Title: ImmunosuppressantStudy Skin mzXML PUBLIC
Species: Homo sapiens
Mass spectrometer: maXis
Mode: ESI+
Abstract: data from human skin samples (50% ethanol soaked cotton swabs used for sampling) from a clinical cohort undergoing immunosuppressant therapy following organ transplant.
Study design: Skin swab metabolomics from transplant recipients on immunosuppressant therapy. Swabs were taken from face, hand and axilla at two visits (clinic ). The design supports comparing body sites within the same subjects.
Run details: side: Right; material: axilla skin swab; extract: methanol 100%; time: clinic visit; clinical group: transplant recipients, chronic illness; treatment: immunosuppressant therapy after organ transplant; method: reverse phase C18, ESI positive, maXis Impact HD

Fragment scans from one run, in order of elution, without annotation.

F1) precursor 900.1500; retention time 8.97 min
99.0825 | 17;
115.0768 | 33;
115.1134 | 54;
117.0906 | 60;
157.1235 | 24;
173.1557 | 88;
174.1577 | 21;
175.1331 | 75;
185.1219 | 19;
185.1382 | 28;
231.1952 | 100;
233.1763 | 57;
249.2005 | 23;
255.1563 | 21;
273.1878 | 27;
291.2246 | 17;
313.1985 | 52;
331.2065 | 20;
349.2614 | 19;
365.2932 | 19;
369.2626 | 17;
371.2465 | 47;
372.2459 | 17;
389.2540 | 31;
407.3004 | 23;
447.2914 | 24;
505.2876 | 20;
505.3324 | 47;
561.3747 | 17;
563.3736 | 27;
564.3784 | 21;
621.4249 | 35;
679.4582 | 30;
680.4761 | 26;
737.5142 | 24;
795.5411 | 38

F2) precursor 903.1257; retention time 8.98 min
87.0462 | 9;
99.0766 | 5;
115.0757 | 7;
117.0927 | 12;
157.1211 | 9;
173.1539 | 8;
175.1339 | 28;
185.1328 | 5;
215.1611 | 6;
231.1949 | 7;
233.1762 | 5;
255.1603 | 6;
291.2132 | 6;
295.8985 | 7;
302.1763 | 5;
313.1986 | 10;
389.2513 | 9;
392.9958 | 6;
429.2796 | 14;
447.2957 | 11;
487.3192 | 5;
505.3397 | 13;
545.3699 | 8;
563.3767 | 10;
564.3878 | 9;
604.4244 | 6;
621.4218 | 6;
679.4586 | 11;
735.0323 | 5;
737.4983 | 18;
738.5111 | 5;
779.5544 | 6;
795.5462 | 14;
797.5538 | 7;
854.5829 | 11;
903.1251 | 100

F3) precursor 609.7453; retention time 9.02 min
157.1201 | 9;
175.1335 | 15;
233.1751 | 10;
331.2091 | 15;
342.2241 | 8;
371.2390 | 18;
380.2423 | 18;
389.2555 | 15;
409.2662 | 12;
447.2956 | 29;
448.2965 | 9;
467.2524 | 13;
487.3267 | 8;
496.3251 | 9;
503.3267 | 12;
505.3402 | 10;
525.3494 | 16;
546.3674 | 9;
563.3778 | 16;
564.3738 | 9;
583.3864 | 8;
609.7433 | 100

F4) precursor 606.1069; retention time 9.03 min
115.0751 | 33;
117.0937 | 52;
175.1300 | 45;
231.1994 | 28;
233.1771 | 37;
255.1571 | 26;
313.2035 | 34;
322.2052 | 24;
331.2110 | 24;
380.2553 | 25;
389.2526 | 100;
409.2630 | 28;
409.7656 | 28;
438.2925 | 43;
438.7845 | 30;
445.2810 | 45;
447.2942 | 34;
448.2926 | 33;
467.3064 | 24;
496.3219 | 45;
505.3336 | 64;
506.3366 | 45;
554.3836 | 24;
561.3632 | 24;
563.3753 | 52;
564.3708 | 32;
603.4062 | 23;
603.5366 | 32

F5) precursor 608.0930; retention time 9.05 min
90.9753 | 34;
117.0901 | 66;
175.1331 | 41;
233.1775 | 39;
235.1016 | 27;
255.1601 | 30;
313.1996 | 28;
331.2018 | 34;
351.2274 | 40;
371.2384 | 37;
371.7395 | 28;
380.2476 | 31;
389.2515 | 100;
408.2529 | 33;
409.2591 | 36;
429.2817 | 43;
438.2860 | 37;
447.2906 | 45;
466.8235 | 26;
467.3060 | 30;
505.3338 | 61;
525.8459 | 27;
563.3765 | 39;
564.3795 | 52;
583.3764 | 34

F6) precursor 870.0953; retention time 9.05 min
87.0433 | 89;
115.0741 | 20;
117.0911 | 18;
139.0735 | 13;
145.0854 | 17;
146.0900 | 14;
157.1188 | 15;
175.1312 | 35;
181.1227 | 12;
203.1286 | 100;
203.1518 | 17;
221.1262 | 13;
233.1798 | 18;
235.1810 | 13;
261.1670 | 48;
295.8981 | 28;
302.7994 | 12;
319.2100 | 16;
337.2209 | 12;
341.1933 | 15;
349.2598 | 23;
359.2006 | 26;
374.2510 | 12;
399.2392 | 22;
573.3550 | 15;
591.3781 | 23;
649.4195 | 26;
650.4080 | 13;
707.4487 | 13;
765.5046 | 17;
766.5038 | 13;
767.4021 | 13;
812.7547 | 13;
823.5308 | 19;
868.1223 | 12

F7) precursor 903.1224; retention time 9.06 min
87.0438 | 7;
99.0824 | 3;
117.0906 | 4;
166.0577 | 3;
175.1334 | 14;
186.1221 | 6;
215.1651 | 4;
231.1913 | 7;
233.1781 | 4;
291.2208 | 4;
302.2105 | 3;
309.2441 | 4;
313.1983 | 5;
331.2034 | 4;
389.2469 | 17;
447.2960 | 14;
448.2950 | 3;
505.3337 | 8;
506.3414 | 5;
563.3751 | 9;
564.3823 | 4;
621.4196 | 12;
623.4250 | 3;
679.4617 | 9;
681.4632 | 3;
736.4889 | 6;
737.5001 | 8;
738.4906 | 3;
795.5397 | 10;
796.5428 | 8;
797.6219 | 3;
853.5956 | 5;
854.5930 | 3;
855.6038 | 3;
900.6605 | 3;
903.1235 | 100

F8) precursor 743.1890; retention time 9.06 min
87.0436 | 84;
88.0474 | 36;
117.0896 | 52;
175.1354 | 55;
203.1282 | 47;
233.1751 | 52;
255.1613 | 45;
261.1837 | 31;
331.2022 | 30;
371.2407 | 33;
380.2657 | 29;
389.2487 | 87;
409.2661 | 63;
417.2670 | 36;
429.2845 | 30;
437.2779 | 39;
443.2717 | 31;
445.2610 | 33;
447.2947 | 78;
448.3024 | 37;
467.3007 | 43;
496.3249 | 59;
505.3327 | 100;
525.8547 | 38;
563.3769 | 86;
564.3873 | 39;
583.3923 | 52;
621.4146 | 67;
622.4186 | 50;
641.4739 | 33;
679.4659 | 71;
737.4990 | 97;
741.5068 | 45

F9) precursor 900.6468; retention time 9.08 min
115.0771 | 38;
115.1116 | 37;
117.0901 | 85;
157.1229 | 44;
173.1538 | 24;
175.1314 | 76;
186.1275 | 32;
193.1485 | 28;
206.1353 | 23;
233.1746 | 55;
251.1927 | 25;
273.1896 | 25;
311.2233 | 26;
313.1963 | 38;
331.2084 | 37;
371.2379 | 30;
389.2502 | 71;
390.2564 | 37;
447.2935 | 87;
448.3022 | 27;
505.3313 | 100;
546.3646 | 24;
563.3741 | 52;
564.3776 | 52;
619.3922 | 24;
621.4166 | 41;
622.4265 | 24;
679.4598 | 45;
680.7321 | 25;
692.1218 | 24;
737.4958 | 29;
795.5444 | 46;
796.5546 | 29;
853.5762 | 47;
854.5847 | 40;
900.6532 | 32

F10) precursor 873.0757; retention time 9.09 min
87.0437 | 33;
117.0940 | 5;
123.0509 | 6;
133.0846 | 5;
145.0783 | 5;
203.1316 | 9;
219.1258 | 7;
229.1416 | 6;
237.1100 | 5;
247.1139 | 5;
271.1635 | 5;
320.2097 | 6;
341.1980 | 8;
371.2379 | 8;
399.2361 | 5;
417.2527 | 7;
432.8763 | 5;
457.2748 | 5;
475.2787 | 5;
515.3140 | 8;
533.3989 | 5;
548.0876 | 5;
559.1785 | 5;
589.3943 | 5;
637.4247 | 6;
707.4485 | 10;
728.5126 | 5;
765.4921 | 8;
766.5052 | 7;
778.5246 | 5;
785.4020 | 5;
823.5393 | 11;
849.5569 | 6;
870.5893 | 7;
871.0804 | 6;
873.0733 | 100

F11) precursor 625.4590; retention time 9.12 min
115.1093 | 7;
156.9525 | 6;
173.1542 | 11;
178.1465 | 6;
233.1746 | 12;
314.1979 | 6;
331.9512 | 7;
351.9580 | 6;
355.0670 | 6;
371.2371 | 15;
389.2547 | 7;
393.9764 | 7;
413.9932 | 6;
429.2769 | 7;
448.2972 | 7;
455.9898 | 10;
477.9920 | 9;
496.8348 | 6;
505.3304 | 6;
540.0064 | 10;
541.0123 | 8;
542.0125 | 6;
558.0191 | 10;
573.8768 | 6;
621.4167 | 10;
622.0291 | 100;
622.9706 | 7;
623.0289 | 48

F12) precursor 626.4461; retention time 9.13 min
173.1517 | 99;
186.1282 | 44;
195.9707 | 60;
223.0610 | 63;
233.1751 | 44;
255.1507 | 63;
311.2072 | 43;
389.2484 | 100;
429.2837 | 56;
447.2943 | 80;
487.3312 | 43;
503.3306 | 48;
505.3369 | 73;
506.3294 | 70;
545.3693 | 58;
562.3616 | 52;
562.3921 | 44;
563.3729 | 63;
564.3782 | 45;
585.3882 | 42;
621.4190 | 83;
623.0253 | 51;
624.0345 | 70
